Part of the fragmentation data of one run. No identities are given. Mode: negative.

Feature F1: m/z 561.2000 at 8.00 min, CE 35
231.913 17
347.119 18
472.943 100
477.867 10
490.143 11
500.917 27
515.166 27
516.982 76
542.876 46

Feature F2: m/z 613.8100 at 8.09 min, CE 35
431.353 18
471.330 28
523.300 18
524.135 95
524.955 100
525.935 59
542.005 27
561.122 59
577.003 27
595.940 60

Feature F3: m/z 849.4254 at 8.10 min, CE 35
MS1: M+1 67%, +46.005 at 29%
485.273 19
486.337 11
597.256 13
725.472 12
787.620 10
807.454 29
813.282 14
830.526 23
831.505 12
832.504 100

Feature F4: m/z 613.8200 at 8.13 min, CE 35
357.365 31
381.888 30
394.015 22
397.725 43
508.954 82
524.023 46
524.856 67
526.002 100
567.866 40
570.060 23

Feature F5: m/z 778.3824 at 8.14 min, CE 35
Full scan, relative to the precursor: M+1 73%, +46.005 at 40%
497.988 13
544.605 17
650.985 16
731.972 19
736.386 100
741.668 23
742.313 23
755.147 26
760.573 52
761.511 97

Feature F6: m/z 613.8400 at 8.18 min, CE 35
492.044 74
521.980 86
523.773 86
525.599 25
561.210 29
568.131 100
570.040 43
576.274 19

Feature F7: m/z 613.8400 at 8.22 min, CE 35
497.870 35
542.388 54
545.482 59
556.363 23
567.858 100
578.989 43
584.007 16
590.574 37
595.742 21
597.918 30

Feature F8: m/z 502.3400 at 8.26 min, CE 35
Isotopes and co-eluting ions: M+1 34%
458.519 100

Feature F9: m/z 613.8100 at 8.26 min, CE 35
381.183 25
524.023 25
544.937 38
546.263 40
566.808 19
567.695 34
578.443 92
589.142 51
595.931 100
604.292 26

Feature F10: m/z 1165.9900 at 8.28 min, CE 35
841.156 6
1006.095 100
1075.953 6

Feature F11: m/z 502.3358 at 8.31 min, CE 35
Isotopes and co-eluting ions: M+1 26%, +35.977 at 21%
456.134 5
458.418 100

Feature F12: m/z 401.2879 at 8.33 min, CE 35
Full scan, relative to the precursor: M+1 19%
145.025 100
255.290 77
273.300 20
329.874 8
330.987 9
354.964 11
355.796 18
357.259 68
358.929 12
373.814 5

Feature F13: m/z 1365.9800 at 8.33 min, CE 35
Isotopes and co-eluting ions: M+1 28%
679.567 100

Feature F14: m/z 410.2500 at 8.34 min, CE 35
145.092 16
154.029 18
220.152 100
247.057 10
255.317 24
264.251 59
348.341 21
366.351 58
374.180 13
391.877 16

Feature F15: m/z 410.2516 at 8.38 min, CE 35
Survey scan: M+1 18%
145.112 21
153.911 10
220.111 100
264.178 55
272.206 10
322.787 9
364.007 19
366.262 20
367.216 10
392.431 10

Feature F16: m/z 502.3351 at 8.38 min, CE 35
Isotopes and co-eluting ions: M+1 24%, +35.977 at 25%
458.405 100

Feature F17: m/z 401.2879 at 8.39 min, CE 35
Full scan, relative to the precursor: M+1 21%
145.059 100
255.256 30
273.269 24
354.985 7
356.833 6
383.187 11

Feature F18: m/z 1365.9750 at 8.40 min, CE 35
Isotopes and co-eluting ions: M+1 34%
1145.363 52
1287.662 100

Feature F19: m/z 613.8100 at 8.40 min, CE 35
463.358 16
481.917 42
499.354 19
508.034 23
523.769 17
524.904 100
567.072 61
567.909 36
570.464 77
605.076 56

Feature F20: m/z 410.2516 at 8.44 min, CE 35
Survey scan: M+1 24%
145.153 22
154.072 16
183.982 13
193.166 11
203.141 13
220.234 100
247.105 27
264.248 74
363.947 6
374.299 14

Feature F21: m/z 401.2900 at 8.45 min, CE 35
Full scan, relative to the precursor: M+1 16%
145.050 100
255.303 78
333.076 6
337.009 4
354.909 8
355.663 5
357.294 82
383.019 6
384.234 6

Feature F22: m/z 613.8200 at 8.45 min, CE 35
411.391 24
495.494 16
520.718 33
523.071 17
525.915 14
539.269 14
542.054 13
567.931 100
576.805 51
595.372 17

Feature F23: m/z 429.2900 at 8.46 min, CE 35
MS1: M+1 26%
145.119 6
265.986 5
283.305 12
339.198 4
343.326 9
383.145 19
384.975 16
387.379 31
411.001 5
412.398 100

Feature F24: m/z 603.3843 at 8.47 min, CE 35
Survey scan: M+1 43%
515.342 25
556.758 6
558.148 11
559.506 100
572.269 5
584.629 9
585.512 4

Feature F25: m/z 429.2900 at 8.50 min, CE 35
145.066 6
172.843 18
231.136 5
283.305 8
339.057 7
343.264 12
361.440 7
382.952 18
387.315 48
412.381 100

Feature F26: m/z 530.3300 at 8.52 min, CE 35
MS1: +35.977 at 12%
212.271 16
238.102 27
256.148 51
273.333 26
384.464 10
467.915 8
484.057 20
486.701 55
512.200 100
513.075 5

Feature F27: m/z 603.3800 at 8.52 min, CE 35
471.990 7
479.167 6
515.451 14
530.748 4
537.359 10
557.023 5
559.014 15
559.636 100
581.098 9
586.250 5

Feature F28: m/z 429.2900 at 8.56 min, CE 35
145.114 7
241.120 4
361.114 7
369.439 11
383.180 9
384.015 5
385.215 14
387.342 18
412.339 100

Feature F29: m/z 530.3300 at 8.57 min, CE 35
238.118 17
256.132 56
273.304 18
384.353 42
484.178 12
484.944 11
486.567 39
492.361 14
507.382 15
512.317 100

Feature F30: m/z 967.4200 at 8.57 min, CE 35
457.469 19
545.533 11
664.750 40
807.054 11
820.843 13
833.055 41
856.776 100
921.475 87
927.485 11
948.930 25

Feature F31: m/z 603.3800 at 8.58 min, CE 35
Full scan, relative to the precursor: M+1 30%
515.368 13
559.489 100
584.992 12

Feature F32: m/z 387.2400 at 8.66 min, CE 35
241.170 13
273.213 15
341.085 11
353.295 100
370.250 81

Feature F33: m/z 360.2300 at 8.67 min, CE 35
145.069 38
214.100 24
287.296 7
330.220 100
342.389 39

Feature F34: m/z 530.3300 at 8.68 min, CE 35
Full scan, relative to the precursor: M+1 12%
238.078 19
256.067 40
384.370 30
401.362 24
415.969 9
445.827 11
486.653 27
494.568 6
511.800 30
512.507 100

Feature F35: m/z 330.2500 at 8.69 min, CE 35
144.927 6
255.282 4
286.320 10
287.079 4
312.327 100

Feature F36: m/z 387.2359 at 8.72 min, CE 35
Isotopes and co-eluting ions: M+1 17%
241.247 9
273.326 20
341.234 7
353.245 100
369.778 11
370.414 76

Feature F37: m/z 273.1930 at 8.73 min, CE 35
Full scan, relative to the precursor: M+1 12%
145.054 49
229.213 100

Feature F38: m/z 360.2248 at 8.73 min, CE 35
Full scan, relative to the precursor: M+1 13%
145.031 45
196.222 7
214.226 32
273.235 5
286.319 9
330.292 100
342.238 23

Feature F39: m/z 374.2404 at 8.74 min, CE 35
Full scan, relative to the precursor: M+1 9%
330.281 100

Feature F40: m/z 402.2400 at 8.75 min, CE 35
128.015 14
144.976 9
238.168 22
256.185 94
384.245 100

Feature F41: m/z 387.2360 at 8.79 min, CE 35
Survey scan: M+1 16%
145.119 5
154.928 5
241.159 9
273.212 20
353.240 100
370.287 83

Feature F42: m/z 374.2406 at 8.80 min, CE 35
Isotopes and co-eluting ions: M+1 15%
145.117 5
330.358 100

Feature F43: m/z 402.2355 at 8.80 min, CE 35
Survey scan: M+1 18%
127.930 14
145.140 6
238.193 24
256.216 100
273.276 5
384.291 79

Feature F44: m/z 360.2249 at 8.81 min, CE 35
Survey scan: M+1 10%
144.989 42
155.139 6
196.144 5
214.094 31
286.321 17
330.302 100
342.322 19

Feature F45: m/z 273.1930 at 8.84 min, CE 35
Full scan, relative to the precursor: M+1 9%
145.034 43
229.209 100

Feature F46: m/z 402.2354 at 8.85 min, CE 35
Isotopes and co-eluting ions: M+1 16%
128.011 15
145.117 7
238.180 19
256.193 100
384.280 90

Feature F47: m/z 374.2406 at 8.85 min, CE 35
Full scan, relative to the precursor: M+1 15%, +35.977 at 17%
145.017 5
330.237 100

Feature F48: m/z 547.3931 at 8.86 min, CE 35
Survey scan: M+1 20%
273.216 100
501.259 7

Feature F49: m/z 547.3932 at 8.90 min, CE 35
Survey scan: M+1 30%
273.173 100
501.194 6

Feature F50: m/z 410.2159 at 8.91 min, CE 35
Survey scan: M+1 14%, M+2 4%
126.996 8
145.070 14
153.955 11
203.125 4
220.173 72
264.127 100
364.080 5
366.352 12
374.294 29
392.236 52

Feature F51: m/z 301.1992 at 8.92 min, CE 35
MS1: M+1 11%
145.069 22
259.244 92
284.216 100

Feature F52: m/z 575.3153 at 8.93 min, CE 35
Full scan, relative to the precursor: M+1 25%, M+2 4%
301.251 7
417.411 7
474.401 16
484.715 7
501.437 37
513.353 13
531.342 100
545.497 46
557.389 15
558.363 14

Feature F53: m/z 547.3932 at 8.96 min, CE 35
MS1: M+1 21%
273.273 100
501.143 5

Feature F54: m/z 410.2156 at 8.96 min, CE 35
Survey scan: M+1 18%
145.071 17
154.057 6
193.236 4
220.187 98
264.112 100
364.235 4
366.368 16
374.247 32
392.341 63

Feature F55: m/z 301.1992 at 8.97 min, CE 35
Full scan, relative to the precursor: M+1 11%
145.083 24
215.257 4
259.237 100
284.247 95

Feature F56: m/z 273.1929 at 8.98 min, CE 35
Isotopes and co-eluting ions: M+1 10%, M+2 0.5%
145.108 31
146.117 26
230.210 100

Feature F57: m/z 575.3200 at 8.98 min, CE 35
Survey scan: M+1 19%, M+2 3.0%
301.359 26
417.356 10
474.329 14
501.372 34
513.432 17
529.226 7
531.391 100
541.478 11
545.448 30
558.540 22

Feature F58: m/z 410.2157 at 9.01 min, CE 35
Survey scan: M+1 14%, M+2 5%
145.050 12
154.063 7
220.164 97
247.101 5
264.076 100
366.265 16
372.094 5
374.343 26
392.300 59

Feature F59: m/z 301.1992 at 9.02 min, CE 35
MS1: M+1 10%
145.070 25
215.182 4
259.248 100
284.248 88

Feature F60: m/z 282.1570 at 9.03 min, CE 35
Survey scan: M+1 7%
145.134 62
154.045 17
193.204 4
220.214 100
238.117 53
264.231 27

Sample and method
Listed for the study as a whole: food metagenome, blank sample
Acquired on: LTQ-FT (Thermo Fisher Scientific)
Run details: organism: food metagenome; food: Cheese (Parmesan)
Dataset: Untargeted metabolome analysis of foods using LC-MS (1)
